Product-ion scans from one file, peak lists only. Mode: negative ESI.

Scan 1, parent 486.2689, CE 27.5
High [over 20%]: 88.0404 / 337.2179 / 486.2685

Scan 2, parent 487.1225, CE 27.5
High [over 20%]: 78.9590 / 110.9852
Low [up to 5%]: 96.9695

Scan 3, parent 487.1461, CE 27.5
High [over 20%]: 111.0087
Mid [5 to 20%]: 165.0556 / 487.1459
Low [up to 5%]: 67.0188 / 150.0322

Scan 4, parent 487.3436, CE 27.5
High [over 20%]: 487.3434

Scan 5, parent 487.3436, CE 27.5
High [over 20%]: 487.3435
Low [up to 5%]: 409.3113

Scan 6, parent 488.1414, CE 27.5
High [over 20%]: 61.9883
Low [up to 5%]: 130.0877

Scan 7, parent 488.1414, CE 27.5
High [over 20%]: 61.9883
Low [up to 5%]: 130.0877

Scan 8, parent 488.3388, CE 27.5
High [over 20%]: 58.3123 / 68.2807 / 73.8232 / 84.6012 / 90.7750 / 115.4816 / 115.9167 / 164.2467 / 383.7671 / 399.4556

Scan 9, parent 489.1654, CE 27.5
High [over 20%]: 96.9600
Mid [5 to 20%]: 59.0138 / 331.1765

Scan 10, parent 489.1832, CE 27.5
High [over 20%]: 191.0563

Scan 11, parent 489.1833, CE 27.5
High [over 20%]: 191.0563

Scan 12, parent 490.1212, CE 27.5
High [over 20%]: 61.9883

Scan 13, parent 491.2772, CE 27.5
High [over 20%]: 61.9883
Mid [5 to 20%]: 152.9957

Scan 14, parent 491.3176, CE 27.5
High [over 20%]: 310.1948 / 491.3176
Mid [5 to 20%]: 255.1389 / 295.1711 / 378.2563 / 447.3284
Low [up to 5%]: 213.0912 / 253.1232 / 309.1849 / 411.0235

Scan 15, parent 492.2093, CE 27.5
High [over 20%]: 61.9883
Mid [5 to 20%]: 59.0139
Low [up to 5%]: 334.1838

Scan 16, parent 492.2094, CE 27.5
High [over 20%]: 61.9883

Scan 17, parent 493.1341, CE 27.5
High [over 20%]: 78.9590 / 96.9695
Mid [5 to 20%]: 493.1325

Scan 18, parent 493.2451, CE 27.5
High [over 20%]: 121.0295

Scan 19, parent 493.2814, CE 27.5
High [over 20%]: 277.2175
Mid [5 to 20%]: 493.2804

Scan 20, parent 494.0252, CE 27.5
High [over 20%]: 116.9286
Low [up to 5%]: 99.9258 / 117.0194

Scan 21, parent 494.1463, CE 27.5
High [over 20%]: 59.0138
Mid [5 to 20%]: 378.0998

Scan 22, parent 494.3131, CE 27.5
High [over 20%]: 61.9883 / 431.3169

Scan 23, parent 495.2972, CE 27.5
High [over 20%]: 279.2331
Mid [5 to 20%]: 495.2963

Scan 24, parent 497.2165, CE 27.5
High [over 20%]: 497.2154
Low [up to 5%]: 70.9763 / 152.9958 / 437.2419

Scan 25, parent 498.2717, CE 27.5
High [over 20%]: 61.9883

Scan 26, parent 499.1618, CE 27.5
High [over 20%]: 59.0138

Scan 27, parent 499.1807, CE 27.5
High [over 20%]: 68.9957 / 112.9856

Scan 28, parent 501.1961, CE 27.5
High [over 20%]: 68.9957 / 112.9856

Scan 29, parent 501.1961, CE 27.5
High [over 20%]: 68.9957 / 112.9856

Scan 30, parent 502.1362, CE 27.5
High [over 20%]: 61.9883

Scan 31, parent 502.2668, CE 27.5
High [over 20%]: 61.9883

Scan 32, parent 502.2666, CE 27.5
High [over 20%]: 61.9883

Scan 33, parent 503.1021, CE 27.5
High [over 20%]: 226.0392
Mid [5 to 20%]: 96.9600 / 181.0175 / 207.0665 / 503.1023
Low [up to 5%]: 59.0138 / 146.0821 / 221.0825

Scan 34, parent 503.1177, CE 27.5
High [over 20%]: 78.9590 / 96.9695

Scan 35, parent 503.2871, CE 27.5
High [over 20%]: 191.0563 / 329.2339
Mid [5 to 20%]: 503.2922
Low [up to 5%]: 85.0294 / 111.0087 / 171.1033 / 199.1340 / 201.1135 / 211.1342

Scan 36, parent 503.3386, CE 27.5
High [over 20%]: 503.3384
Low [up to 5%]: 59.0136 / 61.9883 / 107.9334 / 225.2022 / 271.9361 / 295.0787 / 308.2560 / 399.1761 / 459.2719

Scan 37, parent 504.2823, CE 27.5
High [over 20%]: 61.9883

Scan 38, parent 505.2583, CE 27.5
High [over 20%]: 78.9590 / 152.9959 / 505.2584
Mid [5 to 20%]: 96.9697
Low [up to 5%]: 171.0068

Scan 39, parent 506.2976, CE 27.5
High [over 20%]: 61.9883

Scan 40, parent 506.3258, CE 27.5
High [over 20%]: 295.2644 / 506.3259

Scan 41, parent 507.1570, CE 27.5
High [over 20%]: 75.0087 / 165.0405
Mid [5 to 20%]: 129.0193

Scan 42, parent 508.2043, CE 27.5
High [over 20%]: 61.9883
Low [up to 5%]: 151.0402 / 490.1900

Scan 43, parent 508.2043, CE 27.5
High [over 20%]: 61.9883
Low [up to 5%]: 448.2269

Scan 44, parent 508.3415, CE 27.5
High [over 20%]: 83.0139 / 255.2333 / 413.2919 / 449.2653
Mid [5 to 20%]: 157.0500
Low [up to 5%]: 107.1104 / 121.0581

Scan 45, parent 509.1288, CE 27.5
High [over 20%]: 78.9591 / 96.9696
Mid [5 to 20%]: 509.1277

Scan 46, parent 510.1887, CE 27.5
High [over 20%]: 510.1880
Mid [5 to 20%]: 282.1014 / 311.1034 / 350.1878 / 362.1494 / 378.1451 / 416.1628
Low [up to 5%]: 267.0771 / 283.1094 / 388.1666

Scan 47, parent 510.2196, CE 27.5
High [over 20%]: 61.9883

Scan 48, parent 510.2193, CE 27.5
High [over 20%]: 61.9883

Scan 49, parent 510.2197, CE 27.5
High [over 20%]: 61.9883

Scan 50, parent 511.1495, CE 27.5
High [over 20%]: 96.9601

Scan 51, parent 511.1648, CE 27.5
High [over 20%]: 120.9965

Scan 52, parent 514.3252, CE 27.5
High [over 20%]: 61.9883
Mid [5 to 20%]: 308.0567 / 514.3265

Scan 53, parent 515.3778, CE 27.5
High [over 20%]: 79.9574 / 515.3782
Mid [5 to 20%]: 80.9652

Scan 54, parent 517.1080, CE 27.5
High [over 20%]: 78.9590 / 96.9696
Low [up to 5%]: 517.1052

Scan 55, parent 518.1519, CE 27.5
High [over 20%]: 61.9883
Low [up to 5%]: 130.0878

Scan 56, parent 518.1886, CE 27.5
High [over 20%]: 61.9883

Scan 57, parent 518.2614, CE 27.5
High [over 20%]: 61.9883

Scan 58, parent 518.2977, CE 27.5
High [over 20%]: 61.9883

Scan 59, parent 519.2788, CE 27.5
High [over 20%]: 96.9600 / 519.2789

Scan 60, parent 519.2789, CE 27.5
High [over 20%]: 96.9600 / 519.2789
Low [up to 5%]: 78.9590

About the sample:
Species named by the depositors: Coptis chinensis
MS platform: Q Exactive
Title: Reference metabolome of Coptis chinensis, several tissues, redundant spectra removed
